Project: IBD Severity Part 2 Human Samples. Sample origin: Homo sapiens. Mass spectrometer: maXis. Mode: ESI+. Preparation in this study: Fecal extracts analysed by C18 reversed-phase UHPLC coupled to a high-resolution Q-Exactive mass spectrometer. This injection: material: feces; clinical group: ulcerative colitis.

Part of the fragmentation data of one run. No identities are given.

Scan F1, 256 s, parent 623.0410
[
344.176 / 14%
393.969 / 18%
455.988 / 17%
468.250 / 45%
469.255 / 16%
475.995 / 20%
477.989 / 38%
540.008 / 100%
558.017 / 31%
593.332 / 35%
]

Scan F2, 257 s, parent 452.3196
[
95.060 / 8%
110.071 / 100%
128.072 / 9%
136.061 / 23%
156.078 / 26%
351.266 / 9%
406.302 / 32%
407.314 / 14%
431.336 / 67%
432.336 / 24%
]

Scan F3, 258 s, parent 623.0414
[
331.954 / 7%
393.973 / 21%
413.976 / 12%
415.974 / 11%
455.988 / 16%
475.996 / 22%
477.989 / 41%
540.007 / 100%
541.009 / 13%
558.018 / 28%
]

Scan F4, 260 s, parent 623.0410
[
351.959 / 8%
393.970 / 18%
413.979 / 12%
415.976 / 13%
455.989 / 15%
475.995 / 21%
477.988 / 33%
540.007 / 100%
541.006 / 11%
558.018 / 28%
]

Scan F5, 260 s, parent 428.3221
[
83.086 / 20%
100.075 / 26%
102.055 / 13%
105.071 / 14%
113.072 / 18%
122.098 / 16%
128.070 / 100%
180.099 / 15%
271.205 / 21%
426.300 / 16%
]

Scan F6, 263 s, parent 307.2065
[
83.086 / 4%
108.081 / 8%
122.097 / 100%
123.100 / 9%
126.089 / 4%
136.111 / 5%
164.107 / 12%
180.102 / 5%
182.117 / 37%
183.119 / 5%
]

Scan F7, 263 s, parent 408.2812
[
83.048 / 11%
101.060 / 16%
262.217 / 9%
290.210 / 52%
291.220 / 10%
292.224 / 4%
308.222 / 100%
309.223 / 26%
310.234 / 4%
390.270 / 4%
]

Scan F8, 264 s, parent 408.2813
[
83.049 / 7%
101.061 / 17%
179.130 / 4%
199.147 / 3%
262.218 / 4%
290.212 / 59%
291.217 / 10%
308.222 / 100%
309.224 / 22%
310.237 / 4%
]

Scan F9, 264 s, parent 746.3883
[
275.178 / 78%
293.186 / 50%
428.173 / 36%
454.196 / 100%
455.202 / 46%
546.205 / 38%
552.672 / 37%
729.382 / 40%
744.310 / 52%
744.360 / 89%
]

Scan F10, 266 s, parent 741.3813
[
180.102 / 36%
252.122 / 60%
262.106 / 30%
303.171 / 19%
324.107 / 100%
377.206 / 30%
378.219 / 18%
434.231 / 16%
449.188 / 24%
595.351 / 31%
]

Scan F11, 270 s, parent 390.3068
[
107.086 / 47%
133.101 / 47%
135.080 / 49%
145.101 / 54%
147.117 / 50%
159.117 / 59%
227.142 / 77%
309.257 / 90%
337.253 / 75%
355.264 / 100%
]

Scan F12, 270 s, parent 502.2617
[
126.092 / 7%
180.097 / 10%
285.121 / 10%
345.145 / 100%
346.145 / 36%
347.148 / 8%
363.159 / 9%
377.145 / 12%
379.144 / 5%
382.350 / 13%
]

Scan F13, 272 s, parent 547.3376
[
166.087 / 7%
299.177 / 21%
300.185 / 14%
301.192 / 91%
302.195 / 12%
424.260 / 100%
425.260 / 24%
426.276 / 80%
427.278 / 24%
545.347 / 5%
]

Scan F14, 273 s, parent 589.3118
[
343.130 / 9%
344.129 / 5%
406.210 / 4%
450.201 / 7%
464.218 / 14%
465.223 / 26%
466.234 / 100%
467.237 / 24%
468.240 / 9%
505.261 / 3%
]

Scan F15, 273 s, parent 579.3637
[
299.183 / 17%
300.184 / 39%
301.183 / 8%
422.243 / 100%
423.247 / 28%
424.263 / 17%
425.260 / 7%
547.329 / 77%
548.333 / 17%
577.347 / 8%
]

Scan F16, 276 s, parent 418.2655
[
124.040 / 100%
125.042 / 8%
127.052 / 18%
145.102 / 10%
171.116 / 7%
173.130 / 9%
201.770 / 7%
305.002 / 6%
375.263 / 7%
416.356 / 6%
]

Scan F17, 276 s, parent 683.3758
[
194.117 / 26%
204.104 / 16%
266.103 / 100%
267.104 / 15%
293.188 / 18%
303.172 / 67%
319.200 / 21%
320.205 / 12%
391.190 / 20%
595.349 / 12%
]

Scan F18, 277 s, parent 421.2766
[
81.045 / 28%
83.060 / 6%
124.038 / 18%
127.051 / 100%
133.103 / 8%
252.160 / 6%
357.252 / 6%
375.260 / 18%
377.278 / 7%
419.206 / 7%
]

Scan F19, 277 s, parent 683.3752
[
194.119 / 40%
204.104 / 20%
266.102 / 100%
267.106 / 22%
293.189 / 12%
303.172 / 59%
304.179 / 16%
319.203 / 28%
329.184 / 15%
391.188 / 27%
]

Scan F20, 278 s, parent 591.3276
[
299.140 / 42%
300.143 / 8%
406.213 / 3%
464.215 / 3%
465.225 / 3%
466.234 / 100%
467.237 / 30%
468.238 / 7%
]

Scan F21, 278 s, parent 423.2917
[
81.045 / 35%
109.100 / 8%
127.050 / 100%
225.163 / 7%
279.233 / 8%
375.265 / 15%
376.264 / 7%
377.286 / 10%
421.273 / 11%
423.289 / 12%
]

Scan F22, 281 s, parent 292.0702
[
123.000 / 5%
128.062 / 5%
129.070 / 21%
158.976 / 100%
159.979 / 7%
160.973 / 55%
161.977 / 2%
205.101 / 2%
]

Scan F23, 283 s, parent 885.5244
[
468.245 / 7%
546.232 / 5%
593.342 / 5%
760.447 / 5%
882.292 / 5%
883.383 / 7%
883.494 / 17%
885.515 / 100%
]

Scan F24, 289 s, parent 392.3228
[
95.086 / 49%
107.086 / 55%
109.101 / 62%
119.086 / 52%
121.101 / 53%
133.101 / 56%
135.117 / 54%
147.117 / 76%
161.133 / 53%
357.279 / 100%
]

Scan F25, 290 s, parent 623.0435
[
331.952 / 9%
393.971 / 15%
413.984 / 8%
415.970 / 11%
455.989 / 16%
475.993 / 19%
477.990 / 42%
540.007 / 100%
541.007 / 10%
558.019 / 34%
]

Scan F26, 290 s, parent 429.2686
[
95.085 / 23%
130.064 / 23%
147.114 / 23%
161.135 / 26%
183.112 / 31%
247.171 / 29%
261.187 / 42%
357.277 / 100%
374.307 / 86%
427.263 / 40%
]

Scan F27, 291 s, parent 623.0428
[
331.951 / 9%
393.972 / 17%
413.982 / 9%
415.973 / 8%
455.986 / 15%
475.996 / 21%
477.989 / 42%
540.006 / 100%
541.009 / 10%
558.018 / 29%
]

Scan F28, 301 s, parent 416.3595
[
126.127 / 22%
145.101 / 21%
147.117 / 28%
159.117 / 21%
161.133 / 100%
162.135 / 17%
255.210 / 85%
273.222 / 60%
398.342 / 98%
399.342 / 26%
]

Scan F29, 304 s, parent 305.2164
[
91.054 / 9%
93.070 / 14%
105.070 / 9%
107.085 / 5%
119.086 / 5%
121.101 / 10%
149.096 / 100%
150.097 / 12%
158.976 / 8%
221.933 / 5%
]

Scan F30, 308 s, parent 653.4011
[
176.106 / 6%
219.126 / 5%
236.130 / 100%
237.131 / 14%
294.195 / 6%
313.149 / 6%
361.216 / 16%
362.217 / 8%
444.183 / 6%
571.292 / 6%
]

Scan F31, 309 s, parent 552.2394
[
395.227 / 83%
413.236 / 94%
414.238 / 30%
431.249 / 67%
493.193 / 80%
494.196 / 28%
511.205 / 100%
512.208 / 39%
529.217 / 85%
530.216 / 31%
]

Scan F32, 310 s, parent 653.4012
[
176.105 / 4%
236.129 / 100%
237.131 / 18%
293.183 / 3%
301.192 / 3%
361.213 / 28%
362.216 / 6%
493.200 / 3%
511.199 / 4%
529.208 / 4%
]

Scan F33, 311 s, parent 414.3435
[
95.086 / 26%
109.102 / 31%
119.086 / 27%
126.127 / 28%
149.099 / 23%
161.132 / 98%
253.196 / 31%
271.206 / 62%
396.325 / 100%
397.333 / 23%
]

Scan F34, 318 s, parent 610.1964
[
124.080 / 4%
126.091 / 9%
287.008 / 7%
466.087 / 4%
467.095 / 100%
468.093 / 23%
469.088 / 65%
470.092 / 14%
471.085 / 10%
610.190 / 7%
]

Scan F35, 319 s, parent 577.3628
[
58.962 / 8%
83.086 / 6%
99.986 / 8%
115.040 / 6%
137.059 / 6%
302.130 / 6%
505.330 / 19%
506.354 / 7%
563.591 / 8%
577.362 / 100%
]

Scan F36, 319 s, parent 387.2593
[
97.065 / 71%
105.069 / 26%
109.064 / 100%
119.087 / 27%
121.064 / 36%
123.081 / 46%
145.101 / 32%
147.118 / 30%
209.132 / 31%
323.236 / 60%
]

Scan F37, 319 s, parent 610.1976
[
126.090 / 6%
287.000 / 5%
289.015 / 4%
449.079 / 6%
467.092 / 100%
468.093 / 26%
469.090 / 62%
470.092 / 12%
471.089 / 5%
610.190 / 12%
]

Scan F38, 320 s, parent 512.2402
[
129.071 / 4%
133.066 / 4%
424.461 / 5%
425.200 / 41%
426.202 / 10%
427.205 / 5%
443.209 / 58%
445.196 / 5%
461.220 / 100%
462.223 / 28%
]

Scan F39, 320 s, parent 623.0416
[
393.973 / 16%
413.977 / 11%
415.973 / 10%
455.987 / 16%
467.090 / 8%
475.996 / 15%
477.988 / 25%
540.005 / 86%
558.018 / 26%
623.032 / 100%
]

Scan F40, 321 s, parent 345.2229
[
146.060 / 39%
147.055 / 30%
161.071 / 19%
170.061 / 19%
184.075 / 41%
187.086 / 19%
219.075 / 19%
284.202 / 37%
285.197 / 100%
286.200 / 19%
]

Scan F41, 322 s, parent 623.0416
[
351.961 / 8%
393.969 / 23%
413.977 / 12%
415.973 / 12%
455.986 / 16%
475.993 / 15%
477.989 / 29%
540.006 / 89%
558.018 / 27%
623.033 / 100%
]

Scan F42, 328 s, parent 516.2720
[
429.232 / 28%
430.237 / 8%
431.241 / 4%
447.242 / 30%
448.244 / 8%
449.258 / 3%
465.253 / 100%
466.257 / 29%
467.262 / 5%
483.264 / 2%
]

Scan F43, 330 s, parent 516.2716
[
429.230 / 32%
430.231 / 9%
431.244 / 5%
447.244 / 45%
448.246 / 7%
449.253 / 4%
465.252 / 100%
466.256 / 28%
467.262 / 8%
493.251 / 7%
]

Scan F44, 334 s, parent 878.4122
[
308.127 / 100%
309.128 / 21%
310.143 / 15%
326.136 / 13%
483.303 / 5%
543.278 / 6%
589.100 / 4%
594.255 / 5%
595.273 / 5%
875.470 / 4%
]

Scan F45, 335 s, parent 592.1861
[
308.125 / 100%
309.129 / 24%
393.061 / 13%
453.081 / 13%
454.079 / 12%
455.075 / 19%
467.089 / 13%
575.148 / 24%
576.154 / 14%
577.142 / 12%
]

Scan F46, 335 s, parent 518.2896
[
395.221 / 11%
396.231 / 11%
413.233 / 65%
414.237 / 20%
431.249 / 100%
432.248 / 24%
447.242 / 25%
449.255 / 34%
450.262 / 22%
495.258 / 8%
]

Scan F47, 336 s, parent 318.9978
[
165.070 / 58%
166.074 / 6%
199.032 / 6%
200.039 / 11%
228.033 / 56%
230.029 / 9%
290.998 / 100%
292.001 / 13%
292.996 / 67%
293.998 / 6%
]

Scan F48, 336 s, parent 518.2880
[
395.226 / 18%
413.235 / 55%
414.246 / 25%
431.246 / 100%
432.252 / 33%
447.240 / 19%
449.256 / 99%
450.259 / 29%
464.241 / 14%
467.270 / 45%
]

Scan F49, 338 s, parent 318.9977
[
121.028 / 9%
165.070 / 45%
199.030 / 10%
200.042 / 11%
228.034 / 58%
230.030 / 10%
290.998 / 100%
292.001 / 14%
292.994 / 64%
293.995 / 8%
]

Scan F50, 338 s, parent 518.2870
[
395.224 / 35%
413.237 / 70%
414.239 / 30%
431.246 / 92%
432.249 / 42%
447.239 / 25%
449.257 / 100%
450.261 / 25%
467.270 / 66%
468.273 / 26%
]

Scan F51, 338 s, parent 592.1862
[
138.092 / 88%
217.110 / 78%
287.004 / 70%
308.126 / 100%
393.055 / 68%
453.076 / 100%
455.075 / 84%
467.090 / 97%
469.088 / 61%
575.158 / 70%
]

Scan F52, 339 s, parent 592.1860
[
308.125 / 30%
337.252 / 32%
401.250 / 31%
413.262 / 100%
435.249 / 29%
437.055 / 51%
455.082 / 33%
465.252 / 30%
469.093 / 59%
575.152 / 65%
]

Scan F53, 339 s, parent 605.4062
[
309.257 / 11%
355.264 / 27%
373.275 / 24%
391.285 / 9%
401.253 / 36%
401.756 / 20%
402.254 / 9%
410.258 / 100%
410.760 / 53%
411.258 / 13%
]

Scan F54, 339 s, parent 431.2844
[
199.150 / 21%
215.182 / 21%
355.263 / 45%
392.246 / 49%
392.748 / 34%
401.252 / 42%
401.755 / 25%
411.221 / 89%
412.228 / 21%
429.232 / 100%
]

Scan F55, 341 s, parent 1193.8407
[
391.285 / 2%
413.265 / 100%
414.267 / 16%
415.273 / 6%
431.276 / 5%
606.395 / 2%
803.543 / 99%
804.545 / 48%
805.549 / 13%
806.559 / 3%
]

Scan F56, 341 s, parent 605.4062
[
309.254 / 15%
355.264 / 34%
373.273 / 35%
391.281 / 15%
401.253 / 41%
401.759 / 11%
410.258 / 95%
410.762 / 41%
411.263 / 12%
605.398 / 100%
]

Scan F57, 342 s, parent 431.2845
[
145.104 / 23%
215.178 / 30%
355.268 / 51%
356.265 / 35%
392.248 / 28%
401.254 / 33%
411.222 / 45%
412.228 / 28%
427.216 / 25%
429.230 / 100%
]

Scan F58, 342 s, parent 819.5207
[
389.268 / 26%
411.251 / 32%
429.250 / 21%
433.231 / 28%
622.355 / 23%
622.855 / 29%
623.367 / 25%
815.479 / 58%
816.474 / 63%
817.487 / 100%
]

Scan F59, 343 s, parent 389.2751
[
119.086 / 23%
133.101 / 23%
145.101 / 61%
147.117 / 100%
159.117 / 23%
199.148 / 36%
213.164 / 36%
307.242 / 26%
325.253 / 65%
353.248 / 21%
]

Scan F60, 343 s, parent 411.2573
[
145.101 / 75%
147.117 / 98%
148.122 / 47%
161.131 / 53%
197.133 / 44%
199.149 / 51%
213.165 / 46%
325.252 / 83%
353.249 / 41%
409.206 / 100%
]

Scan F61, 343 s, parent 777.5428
[
325.253 / 21%
326.256 / 6%
353.248 / 11%
355.263 / 4%
371.258 / 100%
372.262 / 28%
373.271 / 9%
389.269 / 23%
390.272 / 6%
391.282 / 3%
]

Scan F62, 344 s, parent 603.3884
[
371.259 / 8%
408.242 / 24%
408.745 / 12%
409.249 / 7%
417.248 / 14%
417.749 / 7%
418.253 / 5%
426.253 / 100%
426.755 / 51%
427.256 / 17%
]

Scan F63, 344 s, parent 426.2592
[
325.252 / 30%
326.254 / 5%
353.247 / 11%
371.259 / 17%
408.242 / 26%
408.744 / 14%
409.251 / 6%
417.249 / 22%
417.750 / 11%
426.253 / 100%
]

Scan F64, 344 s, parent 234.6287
[
110.975 / 41%
119.086 / 47%
121.102 / 56%
145.100 / 42%
147.118 / 65%
161.133 / 56%
173.133 / 46%
179.037 / 54%
223.117 / 66%
233.070 / 100%
]

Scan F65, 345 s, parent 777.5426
[
325.253 / 22%
326.256 / 5%
335.236 / 2%
353.248 / 10%
354.251 / 2%
371.258 / 100%
372.262 / 28%
373.268 / 5%
389.269 / 20%
390.273 / 5%
]

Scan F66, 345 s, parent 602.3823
[
371.256 / 8%
408.242 / 24%
408.745 / 10%
409.248 / 5%
417.249 / 16%
417.750 / 7%
418.254 / 4%
426.253 / 100%
426.754 / 58%
427.256 / 19%
]

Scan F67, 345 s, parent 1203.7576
[
621.347 / 3%
815.478 / 100%
815.975 / 3%
816.481 / 47%
817.487 / 20%
818.491 / 5%
821.490 / 10%
822.497 / 2%
833.482 / 3%
1203.741 / 5%
]

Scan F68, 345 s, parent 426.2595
[
147.118 / 30%
165.128 / 14%
325.254 / 69%
335.240 / 17%
353.249 / 30%
371.258 / 43%
408.243 / 100%
408.743 / 49%
409.254 / 18%
417.248 / 60%
]

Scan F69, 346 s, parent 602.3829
[
371.258 / 9%
408.243 / 19%
408.743 / 13%
417.248 / 22%
417.749 / 7%
418.250 / 7%
426.252 / 100%
426.754 / 56%
427.255 / 18%
428.248 / 5%
]

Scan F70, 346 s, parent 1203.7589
[
815.478 / 100%
815.970 / 4%
816.480 / 64%
817.483 / 15%
818.490 / 4%
819.472 / 2%
821.494 / 11%
833.489 / 6%
834.508 / 3%
1203.746 / 8%
]

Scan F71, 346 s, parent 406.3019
[
133.101 / 19%
145.101 / 41%
147.117 / 54%
213.161 / 16%
307.241 / 22%
325.253 / 100%
326.259 / 18%
335.239 / 23%
353.248 / 38%
371.257 / 23%
]

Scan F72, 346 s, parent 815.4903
[
411.248 / 49%
427.222 / 63%
428.232 / 17%
429.261 / 33%
433.232 / 23%
437.193 / 21%
445.225 / 42%
621.346 / 100%
621.846 / 85%
622.346 / 42%
]

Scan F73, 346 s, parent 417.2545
[
95.086 / 7%
107.086 / 6%
119.085 / 100%
135.082 / 15%
199.149 / 7%
325.251 / 7%
356.266 / 7%
381.314 / 9%
414.266 / 13%
415.279 / 8%
]

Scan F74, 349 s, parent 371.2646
[
105.070 / 33%
107.085 / 32%
119.085 / 49%
133.100 / 30%
145.101 / 70%
147.117 / 100%
157.101 / 22%
159.117 / 29%
199.149 / 67%
325.254 / 26%
]

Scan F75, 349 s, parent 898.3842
[
180.103 / 100%
181.104 / 12%
305.185 / 33%
306.195 / 9%
411.251 / 14%
437.194 / 30%
438.196 / 12%
594.192 / 19%
596.190 / 12%
898.382 / 13%
]

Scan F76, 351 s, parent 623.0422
[
331.956 / 9%
393.973 / 22%
413.978 / 13%
415.973 / 14%
455.989 / 25%
475.995 / 17%
477.989 / 43%
540.006 / 100%
541.010 / 11%
558.018 / 44%
]

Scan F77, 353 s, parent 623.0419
[
393.973 / 15%
413.978 / 12%
415.973 / 16%
455.990 / 10%
475.995 / 16%
477.990 / 35%
540.008 / 80%
541.010 / 9%
558.018 / 31%
623.033 / 100%
]

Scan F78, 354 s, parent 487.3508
[
339.165 / 28%
357.176 / 100%
359.188 / 24%
375.184 / 48%
385.166 / 24%
403.179 / 29%
411.204 / 96%
412.209 / 26%
421.189 / 34%
439.201 / 37%
]

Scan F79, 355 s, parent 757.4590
[
411.207 / 5%
434.217 / 5%
675.394 / 20%
676.399 / 6%
693.405 / 57%
694.407 / 22%
695.409 / 7%
711.413 / 100%
712.420 / 47%
713.423 / 12%
]

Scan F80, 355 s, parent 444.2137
[
339.161 / 20%
357.174 / 66%
358.177 / 14%
375.187 / 44%
385.167 / 13%
393.194 / 25%
403.178 / 14%
411.205 / 100%
412.204 / 20%
439.197 / 13%
]

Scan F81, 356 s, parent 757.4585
[
434.222 / 4%
675.400 / 10%
676.393 / 9%
693.404 / 44%
694.338 / 4%
694.410 / 20%
711.414 / 100%
712.416 / 27%
713.423 / 8%
734.433 / 8%
]

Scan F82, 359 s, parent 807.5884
[
357.279 / 8%
358.282 / 3%
413.265 / 3%
415.283 / 100%
416.286 / 28%
417.289 / 4%
433.293 / 16%
434.297 / 4%
608.419 / 5%
608.924 / 5%
]

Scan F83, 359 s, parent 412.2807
[
149.133 / 7%
161.132 / 6%
215.181 / 7%
243.212 / 6%
247.170 / 5%
321.253 / 5%
339.269 / 6%
357.280 / 100%
358.284 / 27%
395.228 / 7%
]

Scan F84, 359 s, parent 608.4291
[
357.279 / 100%
358.282 / 26%
403.269 / 5%
411.266 / 4%
412.274 / 8%
412.777 / 4%
421.279 / 4%
431.247 / 5%
449.258 / 8%
599.919 / 4%
]

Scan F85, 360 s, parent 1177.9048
[
357.279 / 82%
358.283 / 27%
375.289 / 45%
376.295 / 10%
393.298 / 9%
767.579 / 12%
783.575 / 14%
785.591 / 100%
786.595 / 58%
787.599 / 13%
]

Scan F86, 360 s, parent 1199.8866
[
413.266 / 78%
414.270 / 18%
415.282 / 75%
416.287 / 20%
433.296 / 11%
805.558 / 19%
806.567 / 9%
807.575 / 100%
808.579 / 50%
809.579 / 15%
]

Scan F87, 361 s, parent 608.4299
[
357.280 / 100%
358.284 / 18%
402.260 / 8%
402.759 / 6%
410.259 / 53%
410.763 / 24%
411.266 / 41%
411.769 / 12%
412.267 / 8%
447.244 / 12%
]

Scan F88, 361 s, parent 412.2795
[
221.154 / 9%
261.185 / 9%
337.252 / 11%
338.255 / 9%
339.266 / 9%
355.263 / 40%
356.265 / 9%
357.279 / 100%
358.281 / 27%
373.275 / 10%
]

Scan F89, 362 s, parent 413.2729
[
93.071 / 56%
107.086 / 52%
133.101 / 57%
147.118 / 79%
159.117 / 55%
161.130 / 99%
213.163 / 46%
355.262 / 58%
357.277 / 100%
411.225 / 82%
]

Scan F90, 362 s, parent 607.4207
[
357.278 / 100%
358.280 / 38%
373.275 / 12%
402.267 / 13%
410.255 / 44%
410.758 / 20%
411.265 / 40%
411.773 / 13%
429.230 / 11%
447.243 / 12%
]

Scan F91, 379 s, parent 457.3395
[
107.085 / 29%
133.103 / 26%
149.096 / 100%
161.135 / 27%
175.148 / 32%
177.164 / 23%
185.134 / 26%
187.149 / 26%
189.163 / 28%
201.163 / 22%
]

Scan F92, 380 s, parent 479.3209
[
149.097 / 100%
163.078 / 44%
177.100 / 44%
398.972 / 45%
477.342 / 44%
]

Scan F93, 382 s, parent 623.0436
[
331.952 / 11%
393.973 / 17%
413.977 / 11%
415.974 / 15%
455.988 / 23%
475.991 / 19%
477.991 / 35%
540.008 / 100%
541.011 / 12%
558.017 / 30%
]

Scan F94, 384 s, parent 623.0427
[
331.954 / 10%
393.972 / 29%
413.979 / 11%
415.971 / 18%
455.987 / 23%
475.996 / 25%
477.989 / 34%
540.006 / 100%
541.008 / 13%
558.020 / 37%
]

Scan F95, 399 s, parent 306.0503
[
92.050 / 27%
115.054 / 100%
120.043 / 33%
142.065 / 28%
149.016 / 33%
150.023 / 64%
158.977 / 25%
184.990 / 23%
217.089 / 27%
238.054 / 27%
]

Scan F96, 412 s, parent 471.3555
[
121.101 / 48%
135.116 / 100%
149.096 / 52%
175.148 / 67%
189.165 / 63%
217.160 / 41%
235.170 / 73%
263.165 / 36%
317.211 / 98%
425.343 / 43%
]

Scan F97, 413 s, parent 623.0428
[
331.952 / 7%
351.959 / 14%
393.970 / 20%
415.978 / 7%
455.988 / 16%
475.990 / 20%
477.990 / 29%
540.004 / 100%
541.006 / 10%
558.015 / 25%
]

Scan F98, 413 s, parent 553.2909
[
133.101 / 15%
451.220 / 15%
465.246 / 19%
496.283 / 13%
523.278 / 100%
524.275 / 38%
525.280 / 17%
526.288 / 14%
535.274 / 17%
551.267 / 16%
]

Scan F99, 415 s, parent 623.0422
[
331.953 / 11%
393.971 / 16%
413.977 / 10%
415.970 / 12%
455.987 / 13%
457.983 / 10%
475.995 / 21%
477.988 / 37%
540.007 / 100%
558.017 / 32%
]

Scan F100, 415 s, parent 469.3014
[
97.102 / 8%
98.984 / 70%
149.097 / 8%
155.011 / 100%
191.180 / 9%
245.192 / 11%
397.245 / 11%
421.268 / 28%
422.275 / 12%
467.348 / 16%
]
